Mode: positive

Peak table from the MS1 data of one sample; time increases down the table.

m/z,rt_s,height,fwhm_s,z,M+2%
143.964,126,1.0e1,3,-,-
115.968,127,7.1e0,6,-,-
171.024,127,1.5e1,4,-,-
145.930,129,1.0e1,3,-,-
384.003,129,9.9e0,2,-,-
185.988,129,9.3e0,6,-,-
128.954,131,2.5e1,14,-,-
366.136,131,6.1e0,4,-,-
261.150,131,3.2e1,3,-,-
155.005,131,2.0e1,6,-,-
203.082,131,1.0e1,3,-,-
155.008,132,1.9e1,4,-,-
112.965,132,6.1e0,3,-,-
130.970,133,3.0e1,21,-,-
158.003,133,1.6e1,4,-,-
185.979,135,1.2e1,5,-,-
268.113,135,8.1e0,4,-,-
160.074,136,2.9e1,4,-,-
114.974,136,1.3e1,9,-,-
100.510,136,7.8e0,4,-,-
141.063,138,8.9e0,3,-,-
111.020,139,1.4e1,4,-,-
185.949,139,8.0e0,5,-,-
102.096,140,2.0e1,6,-,-
186.961,140,2.0e1,3,-,-
102.011,142,6.6e0,6,-,-
114.967,143,7.1e0,5,-,-
130.968,144,3.6e1,11,-,-
217.161,144,1.7e1,3,-,-
100.509,144,6.1e0,14,-,-
155.002,144,2.3e1,3,-,-
179.049,144,1.9e1,3,-,-
143.961,144,8.4e0,4,-,-
112.017,144,7.1e0,6,-,-
100.513,144,6.3e0,5,-,-
305.129,146,2.5e1,3,-,-
535.133,146,9.1e0,3,-,-
179.056,147,7.1e0,3,-,-
155.005,148,3.3e1,6,-,-
102.095,148,2.3e1,6,-,-
143.967,148,8.1e0,5,-,-
128.958,148,3.6e1,5,-,-
128.954,150,3.6e1,17,-,-
111.022,150,1.6e1,4,-,-
286.182,150,1.0e1,3,-,-
114.981,151,1.0e1,7,-,-
110.021,151,7.1e0,3,-,-
171.153,151,7.1e0,4,-,-
322.201,153,6.1e0,3,-,-
149.067,153,1.6e1,3,-,-
137.064,155,3.4e1,3,-,-
179.077,155,1.9e1,3,-,-
344.097,156,2.4e1,4,-,-
452.177,156,1.1e1,3,-,-
142.968,157,7.1e0,6,-,-
102.015,157,1.0e1,4,-,-
185.986,157,1.0e1,5,-,-
115.967,157,9.1e0,8,-,-
186.958,159,2.2e1,3,-,-
100.512,159,1.0e1,5,-,-
249.132,159,1.2e1,3,-,-
140.960,159,7.1e0,5,-,-
261.052,160,1.1e1,4,-,-
117.935,160,9.1e0,3,-,-
130.969,160,3.4e1,13,-,-
114.977,160,9.7e0,3,-,-
155.004,161,2.4e1,7,-,-
186.962,161,2.7e1,3,-,-
308.100,162,3.8e1,4,-,-
202.108,162,2.8e1,2,-,-
158.008,162,2.3e1,3,-,-
251.081,164,1.0e1,4,-,-
100.509,165,1.0e1,3,-,-
117.933,165,7.1e0,4,-,-
143.964,165,1.1e1,5,-,-
128.953,166,3.2e1,27,-,-
159.034,167,3.2e1,4,-,-
142.968,169,1.2e1,7,-,-
158.008,169,1.4e1,7,-,-
155.004,170,2.4e1,6,-,-
102.014,170,7.1e0,4,-,-
233.154,171,2.8e1,3,-,-
132.101,172,9.1e0,4,-,-
111.020,172,2.1e1,29,-,-
111.985,172,7.1e0,4,-,-
130.009,173,9.1e0,6,-,-
201.008,173,8.7e0,6,-,-
143.964,173,7.4e0,6,-,-
112.019,174,9.1e0,11,-,-
229.169,174,8.1e0,3,-,-
186.959,176,2.2e1,6,-,-
319.144,176,3.7e1,4,-,-
185.990,177,1.3e1,4,-,-
155.007,180,2.3e1,9,-,-
115.970,181,9.1e0,7,-,-
110.023,182,1.1e1,3,-,-
158.005,182,2.1e1,4,-,-
130.008,182,6.4e0,4,-,-
112.017,183,1.0e1,10,-,-
502.131,183,2.9e1,3,-,-
757.174,183,1.2e1,4,-,-
145.930,183,1.0e1,6,-,-
143.960,184,7.1e0,7,-,-
130.967,185,3.0e1,9,-,-
100.511,185,1.1e1,4,-,-
102.011,185,8.7e0,5,-,-
102.015,185,8.4e0,7,-,-
130.972,186,3.3e1,9,-,-
229.159,186,2.7e1,8,1,-
102.091,187,1.7e1,9,-,-
130.014,187,8.1e0,3,-,-
115.975,187,7.1e0,4,-,-
201.010,188,1.2e1,5,-,-
158.008,190,2.1e1,4,-,-
112.960,190,1.2e1,4,-,-
100.511,191,7.1e0,4,-,-
206.105,192,3.0e1,3,-,-
111.986,192,7.1e0,3,-,-
130.011,192,6.1e0,5,-,-
207.073,193,2.3e1,2,-,-
307.171,194,4.9e1,3,-,-
130.970,194,3.5e1,27,-,-
562.254,196,3.6e1,3,-,-
128.953,196,3.0e1,5,-,-
102.094,197,1.9e1,8,-,-
114.973,197,1.1e1,6,-,-
158.008,198,1.5e1,5,-,-
195.920,198,5.1e0,4,-,-
102.025,198,8.1e0,3,-,-
100.509,200,8.1e0,4,-,-
112.959,201,6.1e0,5,-,-
102.021,201,7.1e0,4,-,-
130.009,201,6.3e0,3,-,-
321.120,202,6.1e0,4,-,-
185.990,203,1.2e1,6,-,-
112.966,204,8.5e0,6,-,-
110.020,204,9.1e0,10,-,-
155.006,206,2.4e1,4,-,-
147.052,206,1.5e1,4,-,-
145.933,206,8.2e0,4,-,-
115.963,206,7.1e0,5,-,-
303.153,207,3.9e1,2,-,-
321.163,207,2.4e1,3,-,-
128.956,207,3.0e1,14,-,-
102.095,208,1.9e1,19,-,-
115.973,208,1.1e1,7,-,-
158.007,209,2.5e1,11,-,-
112.019,209,1.0e1,6,-,-
112.957,210,7.1e0,4,-,-
100.509,210,1.1e1,2,-,-
110.018,210,9.0e0,4,-,-
171.151,210,6.1e0,3,-,-
155.005,211,2.6e1,2,-,-
112.963,212,8.1e0,3,-,-
127.074,213,1.4e1,3,-,-
457.115,213,1.8e1,5,-,-
186.959,213,1.7e1,5,-,-
110.021,213,1.2e1,5,-,-
111.020,215,2.0e1,4,-,-
111.984,215,1.3e1,11,-,-
693.084,216,3.3e1,3,-,-
130.010,216,7.1e0,2,-,-
607.601,216,2.6e1,3,-,-
1214.217,216,2.1e1,2,-,-
681.076,216,1.6e1,4,-,-
682.051,216,7.1e0,4,-,-
579.143,217,4.4e1,3,-,-
185.989,218,1.2e1,5,-,-
155.005,219,2.7e1,5,-,-
111.022,219,2.4e1,6,-,-
139.971,219,6.1e0,8,-,-
145.930,220,1.0e1,5,-,-
100.508,220,1.0e1,3,-,-
142.967,220,7.1e0,6,-,-
102.092,221,2.8e1,8,-,-
182.990,221,1.0e1,5,-,-
112.964,221,7.1e0,3,-,-
402.178,222,1.3e1,3,-,-
581.161,223,4.4e1,3,-,-
102.015,223,9.5e0,14,-,-
117.940,223,6.8e0,7,-,-
158.006,223,1.9e1,9,-,-
110.018,223,9.1e0,11,-,-
158.008,224,1.8e1,8,-,-
130.010,224,1.4e1,3,-,-
172.001,224,1.0e1,3,-,-
112.017,225,1.1e1,9,-,-
111.021,225,2.9e1,2,-,-
111.972,225,7.1e0,6,-,-
406.165,227,4.2e1,7,-,-
597.148,227,4.3e1,7,-,-
338.548,227,3.1e1,4,-,-
318.035,227,1.8e1,3,-,-
637.073,227,8.1e0,4,-,-
600.111,228,2.1e1,2,-,-
1796.379,228,1.6e1,3,-,-
610.131,228,1.1e1,4,-,-
338.052,229,6.6e0,4,-,-
727.223,230,3.3e1,3,-,-
409.194,231,2.1e1,4,-,-
